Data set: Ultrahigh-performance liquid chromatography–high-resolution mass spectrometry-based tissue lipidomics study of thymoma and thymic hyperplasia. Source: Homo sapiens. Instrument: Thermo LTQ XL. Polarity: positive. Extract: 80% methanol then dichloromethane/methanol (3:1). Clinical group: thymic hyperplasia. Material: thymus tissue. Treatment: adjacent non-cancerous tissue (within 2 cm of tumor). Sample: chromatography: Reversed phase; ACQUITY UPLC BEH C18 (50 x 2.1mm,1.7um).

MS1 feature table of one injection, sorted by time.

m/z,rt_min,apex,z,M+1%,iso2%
782.537,6.33,1.8e4,1,44,-
384.336,6.33,1.3e4,-,-,-
783.551,6.33,8.8e3,-,-,-
102.130,6.33,5.6e3,-,-,-
782.476,6.33,5.4e3,-,-,-
782.661,6.33,5.1e3,-,-,-
782.675,6.33,4.4e3,-,-,-
807.789,6.33,4.0e3,-,-,-
145.017,6.33,3.6e3,-,-,-
286.238,6.33,3.3e3,-,-,-
200.150,6.35,7.4e3,-,-,-
660.639,6.35,3.8e3,-,-,-
296.186,6.35,3.5e3,-,-,-
966.233,6.35,3.4e3,-,-,-
166.086,6.35,3.2e3,-,-,-
128.070,6.35,2.9e3,-,-,-
355.368,6.35,2.9e3,-,-,-
804.550,6.37,1.1e4,1,43,-
790.536,6.37,7.1e3,1,67,-
338.330,6.37,5.8e3,-,-,-
195.645,6.37,5.1e3,-,-,-
429.376,6.37,4.7e3,-,-,-
800.593,6.37,4.3e3,-,-,-
898.537,6.37,3.6e3,-,-,-
338.319,6.38,4.7e3,-,-,-
429.433,6.38,4.6e3,-,-,-
754.535,6.38,4.6e3,1,38,-
830.566,6.38,4.3e3,1,42,-
384.372,6.38,4.2e3,-,-,-
792.588,6.38,4.0e3,-,-,-
748.526,6.40,1.3e4,1,48,-
518.565,6.40,2.9e3,-,-,-
410.761,6.42,5.7e3,-,-,-
782.621,6.42,3.9e3,-,-,-
580.492,6.43,4.5e3,-,-,-
359.371,6.45,5.9e3,-,-,-
429.438,6.45,4.7e3,-,-,-
180.081,6.45,4.4e3,-,-,-
703.554,6.45,4.3e3,1,54,-
782.538,6.49,8.2e3,-,-,-
429.435,6.49,6.4e3,-,-,-
256.176,6.49,4.0e3,-,-,-
429.384,6.49,3.3e3,-,-,-
791.576,6.50,4.9e3,-,-,-
384.366,6.50,4.3e3,-,-,-
384.375,6.50,3.2e3,-,-,-
634.540,6.52,4.4e3,-,-,-
429.374,6.52,4.4e3,-,-,-
538.517,6.52,4.3e3,-,-,-
209.154,6.52,3.6e3,-,-,-
429.419,6.54,9.9e3,1,32,-
146.081,6.54,3.4e3,-,-,-
213.005,6.54,3.3e3,-,-,-
606.508,6.55,1.3e4,1,38,-
790.572,6.55,8.0e3,-,-,-
178.037,6.57,4.0e3,-,-,-
758.504,6.62,2.4e4,1,38,-
758.648,6.62,2.0e4,1,40,-
759.502,6.62,1.1e4,-,-,-
758.434,6.62,8.6e3,-,-,-
758.824,6.62,4.3e3,-,-,-
716.567,6.62,3.5e3,-,-,-
758.287,6.62,3.1e3,-,-,-
758.634,6.64,2.0e4,1,43,-
758.657,6.64,1.8e4,1,44,-
777.542,6.64,7.5e3,1,56,-
742.575,6.64,4.7e3,-,-,-
758.880,6.64,4.3e3,-,-,-
171.067,6.64,4.2e3,-,-,-
1008.519,6.64,3.7e3,-,-,-
299.306,6.64,3.2e3,-,-,-
434.323,6.64,3.1e3,-,-,-
780.550,6.65,4.5e4,1,37,-
834.600,6.65,4.3e4,1,51,-
189.645,6.65,1.4e4,-,-,-
874.536,6.65,1.2e4,1,51,-
338.334,6.65,8.8e3,-,-,-
942.524,6.65,6.1e3,1,72,-
339.337,6.65,4.5e3,-,-,-
189.770,6.65,3.9e3,-,-,-
618.405,6.65,3.6e3,-,-,-
315.515,6.65,3.3e3,-,-,-
698.512,6.67,2.7e4,1,31,14
700.572,6.67,2.6e4,1,38,-
768.689,6.67,9.1e3,-,-,-
846.541,6.67,6.4e3,1,43,-
189.896,6.67,5.8e3,-,-,-
914.530,6.67,5.5e3,1,54,-
758.844,6.67,4.8e3,3,74,-
966.256,6.67,4.2e3,-,-,-
429.368,6.67,3.8e3,-,-,-
758.256,6.67,3.7e3,-,-,-
758.869,6.67,3.6e3,-,-,-
1141.910,6.67,3.3e3,1,73,-
758.276,6.67,3.3e3,2,145,-
286.238,6.67,3.2e3,-,-,-
757.570,6.67,3.0e3,-,-,-
200.151,6.69,1.1e4,-,-,-
842.520,6.69,9.5e3,1,54,-
429.448,6.69,7.0e3,-,-,-
796.523,6.69,6.8e3,1,43,-
778.042,6.69,5.9e3,2,72,-
572.441,6.69,5.9e3,-,-,-
769.560,6.69,4.9e3,-,-,-
758.328,6.69,4.7e3,-,-,-
758.816,6.69,4.5e3,-,-,-
827.545,6.69,4.4e3,-,-,-
758.790,6.69,4.1e3,-,-,-
676.679,6.69,3.2e3,-,-,-
758.298,6.69,3.2e3,2,120,-
241.565,6.69,3.1e3,-,-,-
758.527,6.70,2.4e4,1,37,-
758.641,6.70,2.1e4,1,46,-
398.762,6.70,1.8e4,2,32,-
758.470,6.70,1.4e4,1,61,-
198.287,6.70,1.3e4,-,-,-
758.680,6.70,1.1e4,1,44,-
758.392,6.70,6.0e3,3,142,-
117.102,6.70,4.1e3,-,-,-
759.743,6.70,3.5e3,-,-,-
762.594,6.70,3.3e3,-,-,-
413.381,6.70,3.0e3,-,-,-
758.237,6.70,3.0e3,-,-,-
759.617,6.72,1.7e4,-,-,-
758.518,6.72,1.6e4,1,54,-
724.528,6.72,1.4e4,1,53,-
758.447,6.72,9.5e3,1,46,-
758.417,6.72,6.2e3,3,90,-
767.702,6.72,4.3e3,-,-,-
758.372,6.72,4.0e3,3,217,-
690.507,6.73,2.1e4,1,33,-
758.698,6.73,7.7e3,-,-,-
789.666,6.73,7.2e3,-,-,-
836.606,6.73,5.2e3,-,-,-
800.601,6.73,5.1e3,-,-,-
758.339,6.73,3.9e3,-,-,-
758.546,6.75,3.1e4,-,-,-
767.685,6.75,2.1e4,-,-,-
806.567,6.75,1.1e4,-,-,-
200.153,6.75,9.1e3,-,-,-
384.330,6.75,6.5e3,-,-,-
338.329,6.75,5.5e3,-,-,-
900.552,6.75,4.3e3,-,-,-
312.017,6.75,4.1e3,-,-,-
181.102,6.75,3.3e3,-,-,-
333.335,6.75,3.1e3,-,-,-
428.384,6.75,3.1e3,-,-,-
380.316,6.75,3.0e3,-,-,-
300.202,6.75,2.9e3,-,-,-
785.563,6.77,6.4e3,-,-,-
472.447,6.77,4.3e3,-,-,-
790.671,6.78,5.1e3,-,-,-
196.149,6.78,4.2e3,-,-,-
232.050,6.78,3.0e3,-,-,-
784.619,6.80,1.4e4,1,47,-
200.155,6.80,8.4e3,-,-,-
784.636,6.80,5.0e3,1,44,-
800.621,6.80,4.4e3,-,-,-
274.018,6.80,3.7e3,-,-,-
174.055,6.80,3.0e3,-,-,-
426.321,6.80,2.9e3,-,-,-
784.628,6.81,8.9e3,-,-,-
411.770,6.81,3.4e3,-,-,-
384.337,6.83,1.2e4,1,39,-
742.529,6.83,1.1e4,-,-,-
200.158,6.83,6.5e3,-,-,-
784.523,6.83,4.6e3,-,-,-
759.645,6.83,4.4e3,-,-,-
338.324,6.83,4.4e3,-,-,-
286.927,6.83,4.1e3,-,-,-
430.398,6.83,3.8e3,-,-,-
429.419,6.85,1.1e4,-,-,-
522.596,6.86,6.5e3,-,-,-
429.474,6.86,5.5e3,-,-,-
428.392,6.86,4.6e3,-,-,-
682.487,6.86,2.9e3,-,-,-
429.396,6.88,1.5e4,-,-,-
759.529,6.88,4.2e3,-,-,-
385.360,6.88,3.5e3,-,-,-
432.237,6.88,3.2e3,-,-,-
660.555,6.90,1.4e4,1,39,-
429.380,6.90,6.3e3,-,-,-
384.326,6.90,5.8e3,-,-,-
384.372,6.90,5.3e3,-,-,-
384.367,6.90,5.0e3,-,-,-
904.590,6.91,3.6e4,1,47,11
171.992,6.91,5.6e3,-,-,-
429.376,6.91,4.2e3,-,-,-
792.552,6.93,7.5e3,1,52,-
438.467,6.93,3.1e3,-,-,-
284.295,6.93,3.0e3,-,-,-
158.118,6.93,2.9e3,-,-,-
690.543,6.95,6.7e3,-,-,-
556.528,6.95,3.0e3,-,-,-
758.501,6.96,7.3e3,-,-,-
190.106,6.96,3.0e3,-,-,-
524.503,6.98,1.2e4,-,-,-
428.393,6.98,4.3e3,-,-,-
434.323,6.98,3.5e3,-,-,-
380.316,6.98,2.9e3,-,-,-
331.340,7.00,3.3e3,-,-,-
780.563,7.02,4.4e3,-,-,-
338.320,7.02,4.3e3,-,-,-
144.102,7.02,4.1e3,-,-,-
334.112,7.02,2.9e3,-,-,-
384.337,7.03,1.2e4,-,-,-
759.551,7.03,6.5e3,-,-,-
759.627,7.03,3.8e3,-,-,-
525.506,7.03,3.7e3,-,-,-
384.310,7.03,3.2e3,-,-,-
212.149,7.03,3.2e3,-,-,-
442.399,7.07,4.9e3,-,-,-
810.581,7.07,4.6e3,-,-,-
884.841,7.07,4.4e3,1,71,-
296.186,7.07,3.3e3,-,-,-
187.047,7.07,3.2e3,-,-,-
717.590,7.08,2.5e4,1,40,11
800.590,7.08,4.3e3,-,-,-
784.648,7.08,3.8e3,-,-,-
1046.791,7.08,3.5e3,-,-,-
385.342,7.08,3.4e3,-,-,-
784.511,7.08,3.4e3,-,-,-
720.553,7.10,2.6e4,1,39,-
1157.012,7.10,6.2e3,1,98,-
785.557,7.10,3.8e3,-,-,-
774.542,7.12,1.8e4,-,-,-
213.005,7.12,4.0e3,-,-,-
299.306,7.12,3.6e3,-,-,-
429.394,7.13,1.1e4,-,-,-
785.619,7.13,5.1e3,-,-,-
411.770,7.13,2.9e3,-,-,-
175.164,7.15,5.0e3,-,-,-
196.149,7.15,2.9e3,-,-,-
758.546,7.17,1.4e4,-,-,-
784.619,7.17,1.4e4,1,40,-
775.545,7.17,8.6e3,-,-,-
200.148,7.17,8.1e3,-,-,-
785.563,7.17,6.1e3,-,-,-
758.511,7.17,5.1e3,-,-,-
800.585,7.17,4.4e3,-,-,-
788.595,7.17,3.5e3,-,-,-
762.529,7.17,3.3e3,-,-,-
807.570,7.17,3.2e3,-,-,-
186.149,7.17,3.1e3,-,-,-
784.629,7.18,8.1e3,1,69,-
384.372,7.18,4.7e3,-,-,-
784.538,7.18,4.5e3,-,-,-
307.055,7.18,3.2e3,-,-,-
575.480,7.18,3.2e3,-,-,-
256.264,7.18,3.2e3,-,-,-
384.337,7.22,1.5e4,-,-,-
784.551,7.22,1.1e4,-,-,-
429.422,7.22,1.0e4,-,-,-
758.527,7.22,4.6e3,-,-,-
784.521,7.22,4.4e3,-,-,-
142.026,7.22,3.8e3,-,-,-
360.362,7.22,3.5e3,-,-,-
145.017,7.22,3.0e3,-,-,-
384.331,7.23,6.3e3,-,-,-
812.543,7.23,4.3e3,-,-,-
838.558,7.23,3.1e3,-,-,-
384.377,7.23,2.9e3,-,-,-
746.569,7.25,3.8e4,1,49,9
438.466,7.25,1.3e4,1,31,-
279.094,7.25,3.4e3,-,-,-
692.558,7.27,3.6e3,-,-,-
797.609,7.27,3.2e3,-,-,-
796.583,7.28,2.3e4,1,40,11
138.091,7.28,5.0e3,-,-,-
401.410,7.28,5.0e3,-,-,-
174.055,7.28,3.3e3,-,-,-
834.613,7.28,3.1e3,-,-,-
413.266,7.28,2.9e3,-,-,-
610.215,7.30,5.3e3,-,-,-
818.604,7.30,4.7e3,-,-,-
750.543,7.30,3.9e3,-,-,-
429.393,7.32,1.3e4,-,-,-
615.176,7.32,5.0e3,-,-,-
612.168,7.32,4.3e3,-,-,-
193.974,7.32,3.9e3,-,-,-
611.163,7.32,3.4e3,-,-,-
430.421,7.32,3.2e3,-,-,-
409.017,7.32,3.1e3,-,-,-
614.179,7.33,2.3e4,1,17,-
638.214,7.33,6.6e3,1,53,40
822.598,7.33,4.2e3,-,-,-
130.159,7.35,2.3e4,-,-,-
144.102,7.35,6.8e3,-,-,-
429.458,7.35,4.2e3,-,-,-
172.064,7.35,4.0e3,-,-,-
429.375,7.35,3.9e3,-,-,-
610.168,7.37,7.2e3,-,-,-
611.169,7.37,4.6e3,-,-,-
429.448,7.37,3.3e3,-,-,-
612.204,7.37,3.2e3,-,-,-
218.061,7.37,3.1e3,-,-,-
568.566,7.38,2.6e4,1,30,-
324.217,7.38,5.1e3,-,-,-
200.146,7.40,4.4e3,-,-,-
428.384,7.40,3.2e3,-,-,-
152.070,7.42,6.0e3,-,-,-
384.935,7.42,5.5e3,-,-,-
141.113,7.42,4.7e3,-,-,-
787.604,7.42,3.8e3,-,-,-
430.398,7.42,3.5e3,-,-,-
429.419,7.43,1.3e4,-,-,-
436.342,7.45,3.9e4,-,-,-
244.191,7.45,6.7e3,-,-,-
338.328,7.45,6.0e3,-,-,-
759.593,7.45,4.1e3,-,-,-
385.338,7.47,3.5e3,-,-,-
526.394,7.47,3.1e3,-,-,-
192.138,7.47,3.1e3,-,-,-
111.055,7.47,2.9e3,-,-,-
115.123,7.49,2.8e4,-,-,-
718.573,7.49,9.7e3,1,54,-
157.134,7.49,8.2e3,-,-,-
836.615,7.50,7.6e3,-,-,-
139.123,7.50,7.5e3,-,-,-
338.323,7.50,3.7e3,-,-,-
764.556,7.50,3.5e3,-,-,-
784.553,7.50,3.3e3,-,-,-
724.605,7.52,5.3e3,1,40,-
696.576,7.52,4.2e3,-,-,-
168.123,7.52,3.9e3,-,-,-
182.165,7.55,7.1e3,-,-,-
600.519,7.55,6.9e3,1,50,-
796.610,7.57,1.3e4,-,-,-
820.619,7.57,5.6e3,1,65,-
429.386,7.57,4.7e3,-,-,-
100.075,7.57,3.9e3,-,-,-
339.334,7.57,3.3e3,-,-,-
788.541,7.59,7.4e3,-,-,-
572.487,7.59,5.7e3,-,-,-
767.686,7.61,1.3e4,-,-,-
746.508,7.61,7.7e3,1,38,-
522.523,7.61,5.8e3,1,44,-
594.581,7.61,3.2e3,-,-,-
718.584,7.62,5.8e3,-,-,-
840.495,7.62,3.0e3,-,-,-
352.321,7.62,2.9e3,-,-,-
429.430,7.64,4.4e3,-,-,-
178.159,7.64,2.9e3,-,-,-
434.323,7.66,3.5e3,-,-,-
799.604,7.66,3.4e3,-,-,-
789.669,7.67,6.3e3,1,38,-
727.536,7.69,8.6e3,-,-,-
384.333,7.69,7.5e3,-,-,-
200.149,7.69,7.2e3,-,-,-
768.611,7.69,5.8e3,-,-,-
172.133,7.69,5.2e3,-,-,-
429.376,7.69,4.7e3,-,-,-
384.323,7.69,4.3e3,-,-,-
444.398,7.69,4.3e3,-,-,-
429.365,7.69,3.8e3,-,-,-
674.511,7.71,1.6e4,1,36,-
520.581,7.71,1.5e4,1,36,-
429.395,7.71,1.4e4,1,33,-
768.552,7.71,9.3e3,1,53,-
102.125,7.71,9.1e3,-,-,-
768.688,7.71,7.1e3,-,-,-
385.343,7.71,5.3e3,-,-,-
724.499,7.71,4.7e3,1,56,-
509.584,7.71,4.3e3,-,-,-
750.579,7.71,4.1e3,-,-,-
383.335,7.71,3.9e3,-,-,-
190.106,7.71,3.7e3,-,-,-
429.419,7.72,1.5e4,1,20,-
774.590,7.72,5.9e3,-,-,-
746.614,7.72,5.9e3,1,66,-
384.372,7.74,4.5e3,-,-,-
429.436,7.74,4.2e3,-,-,-
789.545,7.74,3.7e3,-,-,-
429.367,7.74,3.5e3,-,-,-
1183.026,7.74,3.2e3,-,-,-
136.062,7.74,2.9e3,-,-,-
195.123,7.76,7.5e3,-,-,-
429.465,7.76,5.0e3,-,-,-
780.589,7.76,3.1e3,-,-,-
339.337,7.76,2.9e3,-,-,-
765.576,7.77,8.7e3,-,-,-
966.284,7.77,3.6e3,-,-,-
813.609,7.77,3.5e3,-,-,-
1091.851,7.79,1.1e4,1,69,32
851.547,7.79,5.0e3,1,49,-
708.471,7.79,4.7e3,-,-,-
708.458,7.79,3.9e3,-,-,-
694.496,7.79,3.4e3,-,-,-
734.526,7.79,2.9e3,-,-,-
736.542,7.81,3.0e4,1,48,15
836.616,7.81,1.9e4,1,51,-
113.071,7.81,3.5e3,-,-,-
152.071,7.81,3.4e3,-,-,-
124.039,7.81,3.3e3,-,-,-
1046.793,7.82,2.5e4,1,72,-
764.573,7.82,1.9e4,-,-,-
198.280,7.82,1.1e4,-,-,-
384.338,7.82,1.1e4,-,-,-
685.435,7.82,9.8e3,1,42,-
1000.787,7.82,9.1e3,1,67,-
